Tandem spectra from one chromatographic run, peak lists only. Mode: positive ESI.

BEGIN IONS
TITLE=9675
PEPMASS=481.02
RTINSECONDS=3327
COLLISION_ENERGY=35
439.20 211
440.01 999
441.07 199
456.13 23
456.93 48
457.62 145
458.78 21
END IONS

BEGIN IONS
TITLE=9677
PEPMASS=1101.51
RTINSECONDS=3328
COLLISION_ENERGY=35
339.40 49
391.36 24
485.39 125
486.33 105
504.33 39
514.33 24
536.29 26
598.37 22
607.35 95
632.31 48
647.38 216
648.39 41
665.30 999
666.29 109
745.35 36
834.43 34
859.29 34
891.41 46
892.40 135
970.46 25
988.42 24
1043.41 312
1044.44 29
1083.50 210
1084.58 83
END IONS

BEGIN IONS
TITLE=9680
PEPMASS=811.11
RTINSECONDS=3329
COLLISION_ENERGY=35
308.42 22
666.32 108
667.26 24
680.05 255
680.66 255
722.89 116
723.78 21
728.30 44
736.23 46
736.84 999
788.20 146
789.17 30
793.23 61
793.99 27
END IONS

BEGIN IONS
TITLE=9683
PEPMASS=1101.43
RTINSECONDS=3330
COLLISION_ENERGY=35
339.16 58
391.31 43
456.37 23
485.37 67
486.30 47
504.47 25
514.27 26
536.28 51
607.28 63
632.25 29
637.44 26
647.27 177
648.31 72
665.24 999
666.37 212
745.48 79
746.50 22
834.41 30
859.50 49
892.25 155
893.33 43
970.48 36
971.57 22
988.58 55
1043.40 372
1044.45 82
1083.55 228
1084.66 101
END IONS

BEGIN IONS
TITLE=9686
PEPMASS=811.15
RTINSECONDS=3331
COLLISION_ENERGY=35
308.21 23
438.04 63
456.06 33
538.29 20
666.13 100
667.08 23
679.80 216
680.54 278
681.46 27
722.35 48
723.04 98
727.85 28
736.65 999
737.55 161
787.86 80
788.61 76
793.17 69
794.05 44
801.73 60
END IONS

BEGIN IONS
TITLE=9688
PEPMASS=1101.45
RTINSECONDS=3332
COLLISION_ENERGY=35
339.19 51
357.23 27
391.33 25
485.29 128
486.24 108
504.33 35
514.25 29
536.17 33
598.26 21
607.26 94
632.31 51
647.26 220
648.37 63
665.22 999
666.34 222
745.31 31
833.58 20
834.39 57
859.43 39
891.47 50
892.34 131
893.30 21
970.47 21
971.54 21
1043.37 372
1044.43 45
1083.52 239
1084.67 92
END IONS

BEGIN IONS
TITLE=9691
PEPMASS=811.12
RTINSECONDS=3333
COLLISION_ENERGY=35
308.44 21
665.99 55
666.61 52
667.24 22
680.11 247
680.79 252
722.87 111
723.78 23
727.89 40
736.87 999
787.89 70
788.64 88
793.30 53
794.13 33
END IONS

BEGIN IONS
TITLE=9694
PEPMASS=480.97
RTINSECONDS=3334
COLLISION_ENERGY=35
438.14 748
439.39 245
440.13 999
440.96 50
455.65 99
457.41 201
END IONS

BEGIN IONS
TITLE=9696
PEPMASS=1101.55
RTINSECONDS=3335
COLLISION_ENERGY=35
357.21 35
368.16 34
485.23 143
486.22 85
504.63 104
534.79 36
536.28 37
584.91 37
598.63 38
607.40 56
632.39 80
647.40 374
648.42 179
665.31 999
666.31 340
730.47 43
745.24 115
810.73 46
834.10 32
841.98 83
859.66 47
874.41 31
892.44 311
893.46 143
1043.37 605
1044.51 146
1083.55 136
1084.52 138
END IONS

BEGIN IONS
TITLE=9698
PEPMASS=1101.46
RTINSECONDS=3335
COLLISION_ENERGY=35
339.26 45
391.32 34
485.26 113
486.33 83
504.24 46
514.31 26
536.29 41
598.40 27
607.34 106
608.41 20
632.29 50
647.31 210
648.37 63
665.30 999
666.37 213
745.22 37
834.51 45
859.27 33
891.32 46
892.34 119
893.34 25
970.52 24
988.35 24
1043.41 343
1044.39 43
1083.54 222
1084.69 85
END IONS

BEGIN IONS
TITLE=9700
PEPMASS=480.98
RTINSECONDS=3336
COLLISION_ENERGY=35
438.26 999
439.40 263
440.10 919
440.97 31
455.66 120
457.38 208
END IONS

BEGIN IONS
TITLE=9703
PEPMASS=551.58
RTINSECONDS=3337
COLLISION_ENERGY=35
183.27 28
185.18 48
210.18 133
211.15 80
243.24 56
324.29 999
325.29 215
389.79 51
390.44 48
412.25 45
422.20 30
437.25 35
438.13 162
438.80 115
461.83 27
468.72 27
470.29 43
471.36 20
485.50 39
486.26 24
495.04 345
495.88 26
500.05 70
536.38 34
542.30 69
542.97 35
END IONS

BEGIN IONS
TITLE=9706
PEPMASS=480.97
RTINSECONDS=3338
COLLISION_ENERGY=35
438.06 21
438.98 126
439.91 999
441.03 161
456.67 45
457.49 128
458.54 21
END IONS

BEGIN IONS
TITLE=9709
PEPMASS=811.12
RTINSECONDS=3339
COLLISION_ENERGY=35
308.24 21
438.07 28
456.23 23
666.15 98
667.10 23
680.11 401
681.14 85
722.68 105
723.64 25
727.88 36
736.64 999
737.59 163
787.89 94
788.60 102
793.22 70
794.19 33
801.69 34
END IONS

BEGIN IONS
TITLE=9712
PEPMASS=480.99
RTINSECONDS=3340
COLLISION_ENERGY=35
437.95 26
439.05 128
440.02 999
441.06 170
456.71 33
457.54 120
458.70 24
END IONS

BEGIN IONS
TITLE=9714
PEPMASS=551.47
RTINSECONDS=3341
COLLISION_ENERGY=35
183.18 21
185.21 24
210.19 97
211.22 69
243.16 31
324.20 999
325.32 136
389.86 50
412.19 21
437.57 32
438.35 166
468.90 32
485.27 32
486.22 22
495.00 265
495.87 21
536.23 28
542.51 50
END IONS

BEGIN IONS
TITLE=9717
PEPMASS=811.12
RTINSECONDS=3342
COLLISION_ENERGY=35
308.30 21
438.05 74
455.98 40
538.35 25
665.80 53
666.55 56
680.05 459
681.05 125
682.26 21
722.37 85
723.07 55
727.68 31
728.53 24
736.58 999
737.45 250
788.10 169
789.02 46
793.12 57
794.05 44
801.76 66
END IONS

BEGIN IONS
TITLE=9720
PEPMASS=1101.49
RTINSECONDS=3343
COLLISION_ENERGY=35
339.56 23
485.27 96
486.36 80
487.22 20
503.97 40
536.34 33
607.27 71
619.43 31
632.45 35
633.20 20
647.22 153
648.26 71
665.28 999
666.40 339
712.47 29
778.50 40
834.45 24
835.36 35
892.31 151
971.59 21
972.57 24
1043.36 305
1044.39 136
1083.52 113
1084.63 82
END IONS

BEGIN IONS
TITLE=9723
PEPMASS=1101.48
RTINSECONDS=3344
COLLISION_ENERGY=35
339.06 36
387.95 37
391.36 35
485.59 37
486.48 90
503.18 36
535.48 30
607.46 163
608.25 24
619.51 43
647.32 178
665.37 999
666.30 286
834.37 74
841.74 87
842.49 58
859.08 57
891.33 29
892.60 150
893.91 33
988.48 24
1043.49 377
1044.50 112
1083.44 263
1084.57 54
END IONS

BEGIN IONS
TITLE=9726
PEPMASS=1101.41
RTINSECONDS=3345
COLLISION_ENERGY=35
339.28 55
357.26 24
391.34 32
485.30 111
486.24 95
504.23 32
514.41 22
536.24 30
598.44 32
607.35 67
632.40 47
647.31 224
648.38 53
665.25 999
666.38 200
745.32 32
834.41 58
859.25 33
891.40 49
892.32 132
970.43 22
988.20 27
1043.40 405
1044.54 52
1083.56 232
1084.62 101
END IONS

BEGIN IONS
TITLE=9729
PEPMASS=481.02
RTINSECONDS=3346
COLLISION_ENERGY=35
438.19 29
439.20 170
440.02 999
440.98 163
457.40 161
458.63 30
END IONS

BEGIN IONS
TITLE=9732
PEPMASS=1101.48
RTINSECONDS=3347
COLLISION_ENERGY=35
339.31 46
391.32 25
485.33 135
486.27 83
504.35 22
514.34 25
536.25 48
598.35 26
607.29 93
608.33 22
632.34 44
647.30 210
648.47 47
665.25 999
666.40 283
745.23 30
834.37 29
842.86 22
859.37 37
874.16 32
891.33 43
892.39 133
893.44 24
988.47 21
1043.35 323
1044.31 82
1083.50 195
1084.56 110
END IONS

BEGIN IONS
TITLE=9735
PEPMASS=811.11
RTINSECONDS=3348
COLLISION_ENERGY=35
308.25 25
344.09 23
438.09 69
456.26 29
666.11 75
667.11 33
679.76 274
680.59 309
722.30 70
723.20 68
727.74 55
728.58 39
736.59 999
737.54 244
788.03 137
789.00 56
793.20 59
794.05 36
801.35 23
801.97 73
END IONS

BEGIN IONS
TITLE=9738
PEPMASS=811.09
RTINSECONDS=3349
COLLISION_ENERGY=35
308.20 24
437.98 69
439.20 23
456.12 29
538.27 22
666.00 90
671.39 21
680.05 405
680.90 94
681.55 27
722.59 102
723.54 28
727.69 36
728.55 23
736.58 999
737.49 189
787.86 91
788.49 113
789.41 30
793.28 63
794.04 46
801.62 38
END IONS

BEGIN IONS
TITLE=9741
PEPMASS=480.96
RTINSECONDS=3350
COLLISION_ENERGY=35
438.10 531
439.38 207
440.07 999
440.98 113
455.53 84
457.39 156
END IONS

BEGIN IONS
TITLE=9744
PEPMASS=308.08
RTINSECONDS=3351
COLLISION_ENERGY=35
174.99 104
180.14 39
202.06 331
203.14 26
208.14 68
209.18 112
216.05 28
223.05 21
238.05 33
244.07 990
245.10 247
265.91 611
266.90 80
280.02 999
281.03 89
END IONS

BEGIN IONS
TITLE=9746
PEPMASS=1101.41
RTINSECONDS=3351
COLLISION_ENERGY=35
339.19 48
357.31 20
391.34 26
485.25 152
486.32 83
504.30 40
514.25 32
536.01 45
598.41 24
607.32 110
632.33 45
647.32 224
648.41 43
665.28 999
666.28 207
745.32 34
834.28 46
859.47 35
891.52 64
892.35 160
970.29 27
988.44 21
1043.37 356
1044.42 52
1083.58 219
1084.66 89
END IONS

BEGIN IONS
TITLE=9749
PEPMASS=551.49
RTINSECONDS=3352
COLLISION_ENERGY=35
185.09 24
210.06 46
211.05 52
228.11 22
243.28 24
309.98 23
324.22 999
325.31 130
381.08 20
389.96 58
422.25 27
438.17 158
446.39 36
468.81 58
470.02 34
471.06 21
485.64 34
486.40 30
494.70 137
495.50 109
499.99 41
500.95 25
536.15 37
542.29 33
543.00 49
END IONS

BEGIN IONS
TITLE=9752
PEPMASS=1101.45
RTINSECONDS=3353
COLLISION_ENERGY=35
339.33 40
391.39 24
485.28 111
486.20 81
504.25 30
514.22 26
536.31 28
598.34 24
607.32 83
632.28 46
647.34 210
648.42 59
665.29 999
666.36 149
745.38 40
834.42 40
859.42 28
891.54 55
892.40 142
970.42 21
971.54 20
988.46 31
1043.38 384
1044.38 30
1083.55 220
1084.67 78
END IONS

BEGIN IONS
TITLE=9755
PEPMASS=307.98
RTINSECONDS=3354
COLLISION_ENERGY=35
175.04 115
180.03 23
202.07 248
208.08 65
209.08 106
210.13 23
216.06 22
223.03 23
237.94 21
244.08 881
245.13 258
265.92 615
266.93 154
280.02 999
281.17 102
END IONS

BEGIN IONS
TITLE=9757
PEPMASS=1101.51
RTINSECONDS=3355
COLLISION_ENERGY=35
339.09 78
391.33 52
398.32 31
485.32 51
486.25 59
504.14 33
514.19 30
519.51 44
599.49 31
607.56 139
633.29 52
647.45 169
648.29 54
665.29 999
666.34 265
712.54 46
745.30 38
746.27 39
817.40 39
834.05 82
834.98 33
842.66 48
892.32 219
1040.78 30
1043.35 357
1044.59 226
1083.46 150
1084.61 125
END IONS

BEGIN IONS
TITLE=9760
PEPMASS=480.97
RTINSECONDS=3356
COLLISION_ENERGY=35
437.99 30
439.14 156
439.96 999
440.97 200
456.65 35
457.55 149
END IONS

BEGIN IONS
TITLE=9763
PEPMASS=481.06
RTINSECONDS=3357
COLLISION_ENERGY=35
438.24 815
439.39 282
440.12 999
440.97 58
455.53 108
457.32 224
END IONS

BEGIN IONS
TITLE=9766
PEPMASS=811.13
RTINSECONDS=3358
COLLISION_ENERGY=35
308.30 39
421.17 22
438.08 91
439.22 35
455.95 46
538.33 36
555.40 22
666.14 155
667.04 30
671.46 23
680.10 659
681.07 109
722.61 165
723.45 70
727.76 75
736.36 838
737.05 999
738.02 79
788.09 252
789.08 94
793.11 79
794.01 99
801.77 109
END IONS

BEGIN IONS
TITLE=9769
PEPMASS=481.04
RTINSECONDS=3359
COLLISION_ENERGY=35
438.01 25
438.99 112
439.96 999
441.00 183
456.39 30
457.48 135
458.58 25
END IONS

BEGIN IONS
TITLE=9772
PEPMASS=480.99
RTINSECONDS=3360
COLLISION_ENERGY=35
438.09 50
439.05 123
440.02 999
441.08 178
456.86 54
457.65 147
END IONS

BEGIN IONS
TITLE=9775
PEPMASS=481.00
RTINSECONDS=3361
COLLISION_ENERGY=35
438.34 39
439.28 188
439.99 999
441.09 156
456.82 71
457.58 145
END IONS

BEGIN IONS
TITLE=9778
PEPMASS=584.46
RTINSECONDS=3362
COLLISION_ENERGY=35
228.16 22
267.21 60
307.27 132
453.45 26
461.23 29
462.25 114
463.48 46
495.26 29
496.13 20
496.90 25
504.45 24
509.05 30
518.05 42
518.89 62
519.99 46
526.46 27
539.94 26
553.64 824
554.58 999
555.56 583
556.55 108
561.07 78
562.17 66
562.84 27
573.64 381
574.55 467
575.52 277
576.43 35
END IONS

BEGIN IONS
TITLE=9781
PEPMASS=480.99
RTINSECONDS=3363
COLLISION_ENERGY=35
438.04 32
439.05 135
439.97 999
440.98 150
456.67 52
457.58 139
458.70 22
END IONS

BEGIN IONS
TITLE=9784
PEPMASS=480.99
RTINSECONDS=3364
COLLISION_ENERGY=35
438.18 701
439.43 219
440.10 999
440.99 86
454.90 25
455.70 75
456.80 39
457.57 130
END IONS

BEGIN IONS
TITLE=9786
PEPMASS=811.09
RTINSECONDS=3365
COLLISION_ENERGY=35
308.31 25
437.99 39
456.24 29
666.03 82
667.05 20
680.12 419
681.08 68
722.60 114
723.42 23
727.45 22
728.23 35
736.56 999
737.40 143
738.05 64
788.07 119
789.11 46
793.25 77
794.18 42
801.66 54
END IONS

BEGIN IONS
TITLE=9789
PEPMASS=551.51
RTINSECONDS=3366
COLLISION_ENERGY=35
183.19 32
185.11 73
210.15 192
211.12 107
243.10 84
309.18 22
310.19 27
324.19 999
325.29 255
380.74 25
389.96 138
390.82 25
412.23 54
422.24 54
437.54 57
438.21 228
438.92 213
446.50 35
462.11 32
469.13 25
470.18 60
485.56 88
486.34 45
494.72 200
495.42 278
500.10 95
536.26 46
542.51 109
END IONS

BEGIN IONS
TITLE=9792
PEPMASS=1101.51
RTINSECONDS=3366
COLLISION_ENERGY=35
339.20 50
391.26 27
485.38 125
486.34 94
504.34 40
514.27 21
536.30 30
598.30 24
607.24 83
608.37 23
632.27 41
647.32 188
648.32 51
665.32 999
666.28 196
745.39 39
834.34 47
859.32 49
891.53 52
892.41 132
893.40 26
970.49 23
988.36 25
1043.36 355
1044.42 58
1083.53 195
1084.57 97
END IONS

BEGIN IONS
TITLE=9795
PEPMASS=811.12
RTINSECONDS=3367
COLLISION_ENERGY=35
308.22 36
438.00 50
456.24 22
665.86 51
666.52 69
671.59 23
680.12 406
681.04 86
722.66 120
723.49 33
727.97 49
736.58 999
737.51 208
788.05 154
789.01 38
792.87 46
793.60 62
801.67 51
END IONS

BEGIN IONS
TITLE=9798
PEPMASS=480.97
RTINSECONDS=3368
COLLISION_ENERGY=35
437.93 75
438.96 121
439.94 999
440.96 163
456.73 39
457.55 147
458.71 21
END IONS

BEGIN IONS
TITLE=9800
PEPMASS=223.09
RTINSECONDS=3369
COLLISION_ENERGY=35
207.09 999
208.11 197
209.03 79
END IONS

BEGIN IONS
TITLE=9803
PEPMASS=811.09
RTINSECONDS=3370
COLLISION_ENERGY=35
308.29 20
665.99 55
666.78 59
680.21 397
681.20 85
722.46 54
723.19 68
727.80 36
736.76 999
737.96 28
787.89 75
788.60 83
793.30 53
794.23 32
801.66 22
END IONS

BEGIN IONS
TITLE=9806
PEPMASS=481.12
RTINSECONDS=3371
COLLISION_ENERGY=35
439.05 119
440.03 999
440.98 173
456.59 33
457.62 141
END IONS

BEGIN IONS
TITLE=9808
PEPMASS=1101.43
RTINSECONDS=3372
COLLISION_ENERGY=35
339.36 47
391.42 24
485.34 135
486.28 87
504.26 44
514.33 22
536.33 33
598.39 26
607.37 92
632.32 38
647.31 205
648.33 36
665.31 999
666.37 87
745.35 40
834.34 45
859.40 35
891.63 73
892.43 121
970.45 27
988.46 32
1043.36 360
1083.50 239
1084.58 68
END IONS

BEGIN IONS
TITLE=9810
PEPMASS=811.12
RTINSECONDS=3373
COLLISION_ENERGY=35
308.27 24
399.24 40
438.05 43
456.23 34
658.98 22
665.84 50
666.77 51
671.39 21
679.96 302
680.74 67
714.43 33
722.69 114
728.08 25
736.15 73
736.79 999
788.09 166
788.91 26
792.62 31
801.71 78
END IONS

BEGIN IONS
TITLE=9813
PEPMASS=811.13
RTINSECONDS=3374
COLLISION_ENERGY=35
308.13 28
438.07 61
666.11 109
667.00 23
671.40 20
680.09 453
681.12 95
722.71 113
723.63 21
727.74 38
736.58 999
737.52 200
788.15 189
788.89 23
793.13 82
794.13 39
801.84 66
END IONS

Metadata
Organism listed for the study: Lotus japonicus
Mass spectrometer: LTQ-FT (Thermo Fisher Scientific)
Sample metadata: ecotype: MG-20; organism: Lotus japonicus; tissue: stem
Project: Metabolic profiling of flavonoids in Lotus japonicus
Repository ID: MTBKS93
